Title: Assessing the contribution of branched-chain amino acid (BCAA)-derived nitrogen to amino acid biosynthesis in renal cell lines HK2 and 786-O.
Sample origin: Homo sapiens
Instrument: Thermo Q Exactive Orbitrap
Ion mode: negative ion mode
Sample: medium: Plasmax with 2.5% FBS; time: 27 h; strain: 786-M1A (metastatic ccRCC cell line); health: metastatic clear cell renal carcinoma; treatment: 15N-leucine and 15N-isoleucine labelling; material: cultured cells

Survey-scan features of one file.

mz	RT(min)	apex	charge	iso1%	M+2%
94.993	19.44	1.6e6	-	-	-
143.107	19.44	1.0e6	-	-	-
90.971	19.56	4.0e6	-	-	-
91.022	19.60	2.6e6	-	-	-
94.980	19.62	4.9e6	-	-	-
93.034	19.62	1.7e6	-	-	-
87.045	19.62	1.3e6	-	-	-
143.107	19.71	9.9e5	-	-	-
94.980	19.73	4.7e6	-	-	-
94.993	19.73	1.7e6	-	-	-
91.022	19.84	2.5e6	-	-	-
94.993	19.84	1.8e6	-	-	-
90.971	19.88	3.9e6	-	-	-
156.943	19.88	9.0e5	-	-	-
143.107	19.99	9.7e5	-	-	-
194.905	20.01	2.9e6	-	-	-
116.928	20.01	2.0e6	-	-	-
143.107	20.06	9.9e5	-	-	-
94.980	20.12	4.8e6	-	-	-
94.993	20.12	1.9e6	-	-	-
172.957	20.12	9.7e5	-	-	-
90.971	20.25	4.2e6	-	-	-
100.985	20.25	2.9e6	-	-	-
94.993	20.25	2.0e6	-	-	-
156.943	20.25	9.1e5	-	-	-
172.957	20.31	9.6e5	-	-	-
94.980	20.40	4.7e6	-	-	-
172.957	20.42	8.9e5	-	-	-
94.980	20.44	4.5e6	-	-	-
94.993	20.46	2.0e6	-	-	-
94.993	20.59	2.1e6	-	-	-
172.957	20.59	8.8e5	-	-	-
143.107	20.62	9.8e5	-	-	-
90.971	20.70	4.3e6	-	-	-
94.993	20.70	2.2e6	-	-	-
90.971	20.84	4.0e6	-	-	-
156.943	20.86	8.6e5	-	-	-
94.993	20.88	2.0e6	-	-	-
156.943	20.97	8.0e5	-	-	-
94.980	21.01	5.0e6	-	-	-
90.971	21.23	3.0e6	-	-	-
143.107	21.25	9.4e5	-	-	-
172.957	21.59	1.6e6	-	-	-
146.966	21.64	1.1e6	-	-	-
91.022	21.77	2.5e6	-	-	-
94.980	21.90	4.1e6	-	-	-
143.107	21.96	1.0e6	-	-	-
94.980	21.99	4.3e6	-	-	-
172.957	21.99	1.8e6	-	-	-
143.107	22.16	1.0e6	-	-	-
143.107	22.27	1.0e6	-	-	-
94.980	22.35	4.3e6	-	-	-
101.061	22.42	2.3e6	-	-	-
143.107	22.48	1.1e6	-	-	-
93.034	22.63	1.8e6	-	-	-
87.045	22.66	1.4e6	-	-	-
143.107	22.70	1.1e6	-	-	-
91.022	22.85	2.5e6	-	-	-
172.957	22.85	2.2e6	-	-	-
143.107	22.85	1.0e6	-	-	-
172.957	23.11	2.4e6	-	-	-
143.107	23.13	1.0e6	-	-	-
94.980	23.48	4.0e6	-	-	-
172.957	23.62	2.5e6	-	-	-
172.957	23.69	2.4e6	-	-	-
143.107	23.69	1.1e6	-	-	-
90.971	23.69	8.9e5	-	-	-
94.980	23.71	3.9e6	-	-	-
94.980	23.88	4.0e6	-	-	-
143.107	23.88	1.1e6	-	-	-
172.957	24.06	2.6e6	-	-	-
101.061	24.10	2.4e6	-	-	-
143.107	24.29	1.1e6	-	-	-
94.980	24.34	4.1e6	-	-	-
143.107	24.51	1.1e6	-	-	-
87.045	24.59	1.5e6	-	-	-
94.980	24.72	3.7e6	-	-	-
143.107	24.79	1.1e6	-	-	-
143.107	24.87	1.0e6	-	-	-
